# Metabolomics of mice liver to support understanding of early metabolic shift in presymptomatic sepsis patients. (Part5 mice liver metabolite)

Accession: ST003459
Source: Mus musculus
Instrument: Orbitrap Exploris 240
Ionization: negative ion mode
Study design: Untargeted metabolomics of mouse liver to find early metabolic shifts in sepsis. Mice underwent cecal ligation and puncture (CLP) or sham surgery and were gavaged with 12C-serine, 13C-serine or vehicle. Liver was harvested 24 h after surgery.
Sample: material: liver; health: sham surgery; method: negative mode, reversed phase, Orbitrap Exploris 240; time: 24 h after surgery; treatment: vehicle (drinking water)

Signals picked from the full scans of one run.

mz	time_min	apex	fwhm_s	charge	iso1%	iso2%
271.166	7.33	7.9e4	3	-	-	-
734.411	7.34	8.3e4	3	1	45	-
717.395	7.34	8.0e4	3	-	-	-
145.087	7.34	7.1e4	3	-	-	-
102.934	7.34	4.8e4	3	-	-	-
214.145	7.35	2.8e5	3	-	-	-
303.145	7.35	1.1e5	3	-	-	-
231.124	7.37	1.2e5	3	-	-	-
524.165	7.38	1.5e5	2	-	-	-
357.197	7.38	5.7e4	3	-	-	-
102.934	7.38	5.2e4	3	-	-	-
371.255	7.39	9.7e4	3	-	-	-
255.062	7.39	9.5e4	3	-	-	-
231.160	7.39	4.2e4	5	-	-	-
684.413	7.40	2.1e5	3	-	-	-
241.039	7.40	1.6e5	3	-	-	-
69.493	7.40	7.0e4	2	-	-	-
224.027	7.40	7.0e4	3	-	-	-
241.073	7.40	6.2e4	3	-	-	-
225.025	7.40	4.8e4	3	-	-	-
385.961	7.40	4.5e4	3	-	-	-
185.082	7.41	1.4e5	4	-	-	-
434.234	7.41	1.4e5	3	1	21	-
388.228	7.41	5.6e4	5	-	-	-
502.221	7.41	5.0e4	3	-	-	-
944.832	7.41	4.9e4	3	-	-	-
271.119	7.41	4.2e4	5	-	-	-
548.277	7.42	3.2e5	3	1	26	-
554.393	7.42	1.6e5	3	-	-	-
544.264	7.42	1.2e5	3	-	-	-
210.077	7.43	8.4e4	3	-	-	-
251.129	7.43	6.6e4	3	-	-	-
243.171	7.44	6.3e4	3	-	-	-
299.027	7.45	3.2e5	3	-	-	-
300.026	7.45	7.2e4	3	-	-	-
416.277	7.47	2.4e5	3	1	25	-
370.271	7.47	1.2e5	3	-	-	-
501.330	7.47	8.6e4	3	1	22	-
386.230	7.47	7.0e4	3	-	-	-
403.197	7.47	4.5e4	4	-	-	-
455.324	7.47	4.3e4	4	-	-	-
165.979	7.49	2.3e5	3	-	-	-
159.103	7.49	9.5e4	3	-	-	-
512.269	7.51	8.6e4	3	1	28	-
168.103	7.51	6.9e4	3	-	-	-
514.285	7.52	4.9e4	4	-	-	-
185.118	7.53	9.9e4	3	-	-	-
269.086	7.53	6.5e4	5	-	-	-
655.368	7.53	5.2e4	3	-	-	-
102.934	7.53	5.1e4	9	-	-	-
102.949	7.54	3.2e5	5	-	-	-
294.065	7.54	6.5e4	3	-	-	-
188.951	7.54	5.8e4	3	-	-	-
228.161	7.56	3.2e5	3	-	-	-
417.213	7.57	8.0e4	3	-	-	-
250.976	7.58	2.1e5	3	-	-	-
134.987	7.58	1.1e5	3	-	-	-
345.155	7.59	1.3e5	3	-	-	-
152.035	7.59	8.7e4	3	-	-	-
287.150	7.59	8.3e4	3	-	-	-
159.103	7.61	4.2e4	5	-	-	-
225.113	7.62	4.9e4	4	-	-	-
221.082	7.63	8.7e4	3	-	-	-
682.401	7.64	1.3e5	3	-	-	-
614.414	7.64	1.3e5	3	-	-	-
568.408	7.64	1.2e5	3	-	-	-
631.404	7.64	1.0e5	3	-	-	-
604.385	7.64	9.4e4	3	-	-	-
627.392	7.64	6.1e4	3	-	-	-
241.145	7.66	4.5e4	7	-	-	-
413.191	7.67	5.9e4	3	-	-	-
325.166	7.67	4.6e4	3	-	-	-
431.229	7.68	2.7e5	3	1	28	-
329.085	7.69	1.4e5	3	-	-	-
415.234	7.70	6.9e4	3	-	-	-
199.134	7.71	2.1e5	3	-	-	-
173.118	7.71	1.1e5	3	-	-	-
342.101	7.71	8.1e4	3	-	-	-
283.101	7.71	6.8e4	3	-	-	-
387.099	7.72	1.6e5	3	-	-	-
249.113	7.72	1.4e5	3	-	-	-
315.058	7.72	1.1e5	5	-	-	-
223.028	7.72	9.2e4	3	-	-	-
281.027	7.73	1.7e5	3	-	-	-
298.047	7.73	1.4e5	3	-	-	-
299.044	7.73	1.2e5	4	-	-	-
227.129	7.73	7.3e4	3	-	-	-
429.051	7.73	6.4e4	3	-	-	-
295.155	7.73	5.3e4	3	-	-	-
440.042	7.73	4.7e4	3	-	-	-
411.979	7.73	4.4e4	6	-	-	-
301.166	7.73	4.3e4	3	-	-	-
211.134	7.74	4.7e4	7	-	-	-
416.208	7.76	8.1e4	3	-	-	-
348.220	7.76	7.9e4	3	-	-	-
442.167	7.77	4.9e4	15	-	-	-
253.144	7.78	1.2e5	3	-	-	-
459.980	7.79	1.8e5	3	-	-	-
193.087	7.80	9.7e4	3	-	-	-
622.707	7.80	5.7e4	20	-	-	-
